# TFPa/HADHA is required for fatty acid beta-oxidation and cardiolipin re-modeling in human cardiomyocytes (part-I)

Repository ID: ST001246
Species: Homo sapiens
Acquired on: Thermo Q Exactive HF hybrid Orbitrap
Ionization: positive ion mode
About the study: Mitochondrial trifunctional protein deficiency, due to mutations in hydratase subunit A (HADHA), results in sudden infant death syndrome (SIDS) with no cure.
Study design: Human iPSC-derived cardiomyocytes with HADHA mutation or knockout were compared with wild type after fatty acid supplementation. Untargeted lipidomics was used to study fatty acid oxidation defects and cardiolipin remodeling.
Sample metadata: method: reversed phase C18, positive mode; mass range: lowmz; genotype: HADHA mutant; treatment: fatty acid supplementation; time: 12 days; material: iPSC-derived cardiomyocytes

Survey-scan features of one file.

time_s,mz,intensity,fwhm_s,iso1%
329,797.583,8.8e5,4,-
329,828.575,5.1e5,3,-
329,757.623,4.8e5,7,-
329,209.151,4.4e5,3,-
329,818.575,8.9e5,3,-
329,785.588,8.1e5,2,-
329,233.112,2.7e5,9,-
330,824.616,9.4e5,4,41
330,232.119,8.5e5,5,-
330,236.074,7.0e5,4,-
331,574.519,2.5e5,2,-
331,782.606,7.4e5,5,-
331,818.606,5.7e5,3,-
331,866.591,5.4e5,5,-
331,560.503,1.7e6,3,38
331,518.457,9.0e5,4,-
331,159.030,7.6e5,3,-
332,141.000,2.9e6,14,-
332,219.047,5.8e5,6,-
333,728.604,2.3e6,4,43
333,787.518,1.6e6,3,-
333,304.208,7.9e5,6,-
333,819.610,4.6e5,3,-
333,198.648,3.8e5,4,-
333,761.283,3.7e5,3,-
333,130.161,2.8e5,6,-
333,815.316,2.4e5,3,-
333,447.347,2.1e5,5,-
334,577.519,9.5e5,4,-
334,304.213,6.4e5,3,-
334,301.141,4.5e5,3,-
334,179.886,2.4e5,3,-
334,841.578,1.5e6,4,-
334,758.569,9.5e5,17,-
334,740.519,8.8e5,3,25
334,783.572,7.8e5,10,-
334,198.177,2.6e5,2,-
334,824.617,1.1e6,5,63
334,834.598,1.0e6,3,52
334,179.631,8.6e5,3,-
334,179.636,5.8e5,4,-
334,631.565,4.7e5,2,-
334,766.572,4.4e5,4,-
334,179.882,3.4e5,3,-
334,203.407,3.0e5,5,-
334,228.105,2.2e5,2,-
335,214.102,9.2e5,4,-
335,798.596,7.6e5,3,71
335,610.184,5.4e5,3,-
335,160.023,5.1e5,5,-
335,578.523,4.8e5,4,-
335,777.604,2.4e5,3,-
335,745.623,2.3e6,4,45
335,180.159,4.4e5,5,-
336,546.524,7.1e5,4,47
336,732.610,3.5e5,8,-
336,759.637,6.4e5,6,-
336,632.525,5.1e5,5,-
336,582.508,5.0e5,3,-
336,179.896,3.4e5,2,-
336,279.150,2.7e5,4,-
337,809.651,1.5e6,5,49
337,179.640,1.2e6,5,-
337,179.645,7.0e5,4,-
337,179.891,4.9e5,4,-
337,777.647,4.5e5,4,-
337,564.535,3.2e6,4,34
337,192.140,3.1e6,4,-
337,627.534,2.8e6,4,33
337,829.679,2.7e6,4,55
337,192.386,2.7e6,4,-
337,192.391,1.5e6,4,-
337,764.560,1.2e6,5,55
337,855.658,1.1e6,4,21
337,803.664,8.6e5,3,-
337,864.639,6.5e5,7,-
337,192.637,5.7e5,4,-
337,774.443,5.4e5,3,-
337,192.642,3.4e5,3,-
338,656.582,8.5e5,4,-
338,759.572,5.8e5,3,-
338,863.636,2.0e6,12,-
339,658.540,9.2e5,3,60
339,603.534,7.9e5,3,58
339,304.211,6.8e5,5,-
339,186.386,4.9e5,3,-
339,199.157,2.6e5,4,-
339,889.650,1.2e6,3,-
339,657.581,1.2e6,4,-
339,934.637,1.2e6,3,-
339,186.135,1.1e6,5,-
339,186.140,1.0e6,4,-
339,217.089,7.9e5,2,-
339,216.095,6.5e5,2,-
339,186.391,5.5e5,3,-
339,785.586,4.9e5,3,-
339,821.587,4.3e5,8,-
339,199.152,3.8e5,3,-
340,554.551,5.4e5,3,-
340,186.395,1.0e6,4,-
340,766.535,8.8e5,4,-
340,820.583,7.8e5,7,-
340,935.640,5.7e5,3,-
341,186.144,2.2e6,4,-
341,766.572,1.9e6,3,41
341,186.149,1.4e6,4,-
341,209.081,6.6e5,3,-
341,186.400,5.9e5,4,-
341,144.175,5.5e5,4,-
341,233.112,3.7e5,4,-
341,783.609,3.5e5,3,-
341,742.572,1.2e6,3,31
341,810.682,7.8e5,4,-
341,180.400,3.7e5,4,-
341,180.395,5.8e5,4,-
342,834.598,1.5e6,4,70
342,180.144,1.4e6,4,-
342,180.149,8.6e5,4,-
342,198.653,5.6e5,4,-
342,124.087,4.1e5,2,-
342,193.647,3.0e5,5,-
342,198.904,2.8e5,3,-
343,777.608,1.1e6,4,-
343,515.412,1.0e6,4,-
343,890.654,4.7e5,3,-
343,198.899,4.2e5,4,-
343,811.682,5.4e5,2,-
343,532.439,3.2e6,5,45
343,198.648,1.0e6,4,-
344,888.646,2.5e6,8,-
344,203.156,2.1e6,4,15
344,188.141,2.0e6,4,-
344,203.401,1.7e6,5,-
344,188.387,1.6e6,4,-
344,540.535,1.2e6,4,20
344,782.605,1.0e6,6,-
344,203.407,1.0e6,4,-
344,188.392,9.3e5,3,-
344,608.525,8.5e5,3,-
344,868.607,6.6e5,3,-
344,808.622,6.3e5,5,-
344,611.539,6.1e5,2,-
344,125.000,5.7e5,4,-
344,512.313,5.5e5,3,-
344,192.648,4.5e5,4,-
344,188.638,3.4e5,4,-
344,203.652,3.2e5,5,-
344,192.653,3.0e5,7,-
344,304.213,8.6e5,2,-
344,772.574,6.2e5,4,-
344,279.150,3.4e5,5,-
345,215.088,7.0e5,3,-
345,186.653,2.4e6,5,-
345,186.899,1.8e6,4,-
345,186.904,1.1e6,5,-
345,731.607,4.4e5,4,-
345,187.150,3.6e5,4,-
346,794.569,1.1e6,3,-
346,1080.740,3.8e5,2,-
346,800.615,2.3e6,6,50
346,775.543,9.1e5,6,-
346,214.105,4.0e5,7,-
346,166.097,3.8e5,5,-
346,824.614,3.7e5,2,-
346,768.588,2.6e6,4,43
347,864.572,6.1e5,5,-
347,835.668,5.4e5,3,30
347,367.267,5.0e5,9,-
347,748.531,3.5e5,2,-
347,171.149,6.4e5,8,-
347,160.023,4.6e5,9,-
348,861.617,6.4e5,6,-
348,784.622,5.6e5,5,48
348,194.640,3.7e5,3,-
348,808.583,3.4e5,6,-
348,352.248,3.4e5,6,-
348,846.637,3.1e5,4,-
348,785.588,2.7e5,4,-
348,764.612,2.5e5,2,-
348,677.531,2.9e6,5,-
348,799.631,1.6e6,5,-
348,800.556,1.2e6,4,64
348,187.057,2.5e5,3,-
348,634.540,1.3e6,4,40
348,124.087,3.4e5,6,-
348,167.034,2.9e5,5,-
349,860.614,1.1e6,7,-
349,144.175,5.5e5,9,-
349,233.112,3.1e5,9,-
349,865.575,3.0e5,4,-
349,265.143,2.3e5,6,-
349,214.102,9.5e5,2,-
349,236.074,7.5e5,5,-
349,214.074,3.8e5,5,-
349,195.157,3.1e5,15,-
349,821.673,2.7e5,4,83
349,217.969,2.2e5,2,-
350,732.590,9.4e5,4,41
350,678.534,6.3e5,4,-
350,199.152,5.6e5,5,-
350,698.510,4.0e5,2,-
350,1104.061,2.2e5,2,-
350,574.517,2.7e6,3,39
350,324.217,1.9e6,8,21
350,540.535,1.8e6,3,49
350,847.689,1.5e6,4,43
350,818.603,1.4e6,4,58
350,639.640,1.1e6,3,45
350,380.279,1.0e6,8,29
350,685.436,9.8e5,3,50
350,156.113,9.6e5,9,-
350,707.491,6.7e5,3,-
350,236.168,6.0e5,9,-
350,135.084,6.0e5,13,-
350,656.582,5.8e5,4,61
350,300.145,4.8e5,7,-
350,130.161,4.3e5,6,-
350,492.405,4.2e5,7,-
350,230.140,3.5e5,6,-
350,193.152,3.5e5,4,-
350,199.157,3.2e5,5,-
350,192.138,3.1e5,3,-
350,590.491,2.9e5,2,-
350,165.860,2.8e5,3,-
350,199.403,2.7e5,4,-
350,138.131,2.2e5,4,-
351,301.141,1.1e6,6,-
351,736.543,1.1e6,3,54
351,596.572,8.0e5,3,-
351,191.070,6.3e5,8,-
351,209.081,6.1e5,10,-
351,1126.044,5.5e5,2,94
351,187.062,5.0e5,6,-
351,808.622,4.7e5,3,52
351,653.656,4.6e5,2,-
351,188.055,3.7e5,4,-
351,350.254,3.3e5,4,-
351,152.047,2.9e5,3,-
351,478.389,1.0e6,8,35
351,129.102,4.6e5,9,-
351,413.266,3.1e5,3,-
351,810.637,2.7e5,2,-
351,684.556,2.5e5,4,-
351,722.528,2.4e5,3,-
351,393.291,2.3e5,10,-
351,432.238,2.3e5,2,-
351,724.526,2.7e6,3,40
351,436.342,5.0e5,6,-
351,228.105,3.2e5,8,-
351,242.121,2.7e5,5,-
351,914.664,2.6e5,4,-
351,789.650,2.6e5,2,-
351,258.098,2.5e5,4,-
351,138.091,2.3e5,5,-
351,415.211,2.3e5,5,-
351,121.028,2.1e5,8,-
352,792.553,4.0e5,2,29
352,194.118,3.4e5,3,-
352,159.030,5.9e5,2,-
352,226.216,2.5e5,2,-
353,804.591,3.4e5,2,-
353,550.628,2.1e6,4,40
353,758.605,1.7e6,5,-
353,781.587,1.2e6,8,-
353,732.553,1.2e6,3,44
353,175.632,1.1e6,4,-
353,608.525,8.3e5,4,44
353,175.637,7.1e5,4,-
353,582.509,6.3e5,4,32
353,281.165,5.5e5,10,-
353,734.605,5.5e5,3,41
353,175.883,5.1e5,3,-
353,462.298,3.1e5,3,-
353,562.528,2.9e5,2,-
353,175.888,2.8e5,3,-
353,209.654,8.4e5,4,-
353,209.660,4.8e5,3,-
353,209.911,2.6e5,4,-
354,848.653,6.1e5,3,-
354,209.905,4.2e5,3,-
354,203.156,3.6e5,4,-
354,203.402,3.4e5,4,-
354,189.906,1.4e6,4,-
354,740.558,1.2e6,5,41
354,189.911,8.0e5,4,-
354,484.282,7.5e5,3,-
354,753.626,6.5e5,4,-
354,190.157,6.5e5,3,-
354,203.150,5.8e5,4,-
354,561.524,5.0e5,4,-
354,502.293,4.6e5,4,-
354,190.162,4.4e5,4,-
354,778.416,4.1e5,2,-
355,188.142,2.0e6,4,-
355,188.392,1.1e6,4,-
355,611.539,9.4e5,5,57
355,758.261,5.0e5,3,-
355,746.923,4.8e5,3,-
355,774.539,1.9e6,6,53
355,188.387,1.6e6,4,-
355,658.540,7.7e5,3,50
356,826.632,4.1e5,6,-
356,752.623,1.8e6,4,-
356,634.541,8.4e5,4,18
356,752.662,8.2e5,4,-
356,182.137,2.5e5,6,-
356,188.643,2.4e5,3,-
357,190.652,2.9e6,4,-
357,190.897,2.0e6,4,-
357,190.903,1.3e6,4,-
357,766.573,1.2e6,5,-
357,763.521,1.2e6,3,-
357,194.640,2.3e5,4,-
357,191.153,3.2e5,4,-
358,774.093,2.5e5,3,-
358,769.556,2.3e5,3,-
358,731.569,8.9e5,4,-
358,804.590,8.7e5,5,55
358,660.556,5.5e5,3,-
358,800.555,4.3e5,3,-
359,758.606,8.8e5,4,-
359,799.638,7.8e5,5,-
359,167.034,2.4e5,3,-
359,750.543,4.8e5,5,-
360,890.663,6.2e5,4,-
360,135.084,5.1e5,5,-
360,833.650,8.7e5,3,48
360,125.000,5.7e5,6,-
360,202.914,5.1e5,4,-
360,130.162,2.8e5,9,-
361,197.407,2.5e6,5,-
361,184.073,2.0e6,10,-
361,734.605,7.4e5,3,-
361,782.586,6.8e5,3,-
361,811.100,6.6e5,3,-
361,783.573,4.6e5,3,-
361,826.571,3.0e5,2,-
361,279.150,2.4e5,4,-
361,799.600,2.0e6,6,88
362,816.378,8.1e5,6,-
362,762.245,8.6e5,6,-
362,781.594,7.7e5,3,-
362,304.207,6.6e5,4,-
363,844.607,2.0e6,6,49
363,558.510,6.4e5,3,-
363,766.573,1.7e6,7,47
363,203.654,8.8e5,6,-
363,740.559,7.1e5,4,-
363,203.660,5.2e5,6,-
364,826.632,9.1e5,3,50
364,744.553,2.7e5,5,-
364,759.573,2.4e5,8,-
365,192.639,6.6e5,4,-
365,818.641,4.5e5,5,-
365,199.143,4.4e5,4,-
365,203.905,4.3e5,6,-
365,192.644,3.8e5,5,-
365,664.456,3.1e5,2,-
365,203.911,2.6e5,6,-
365,199.148,2.4e5,4,-
365,629.550,3.5e5,4,-
366,393.290,3.4e5,4,-
366,760.623,3.2e5,4,-
366,192.890,3.0e5,5,-
366,840.574,2.9e5,5,-
366,765.610,2.8e5,5,-
366,747.608,4.1e5,4,-
367,836.614,2.9e6,5,51
367,776.616,2.2e6,5,49
367,662.567,2.1e6,7,35
367,131.163,2.0e6,3,-
367,734.570,1.6e6,3,42
367,313.274,1.3e6,3,16
367,716.559,1.3e6,3,41
367,837.684,1.2e6,6,50
367,617.514,1.1e6,2,41
367,822.598,1.1e6,5,58
367,820.620,8.4e5,4,59
367,663.453,7.3e5,2,-
367,655.470,7.2e5,3,48
367,758.569,7.2e5,3,-
367,787.604,6.9e5,4,-
367,782.567,6.2e5,5,60
367,718.634,5.1e5,3,-
367,599.503,4.9e5,2,-
367,549.488,4.7e5,2,-
367,804.592,4.2e5,2,53
367,704.619,4.0e5,3,57
367,301.216,3.9e5,4,-
367,158.632,3.2e5,3,-
367,744.590,3.2e5,5,-
367,199.656,3.1e5,2,-
367,794.604,2.8e5,2,-
367,437.345,2.8e5,6,-
367,258.098,2.7e5,7,-
367,158.636,2.5e5,2,-
367,750.557,2.4e5,3,-
367,808.584,2.2e5,5,-
367,524.540,7.9e5,4,-
367,413.266,4.5e5,6,-
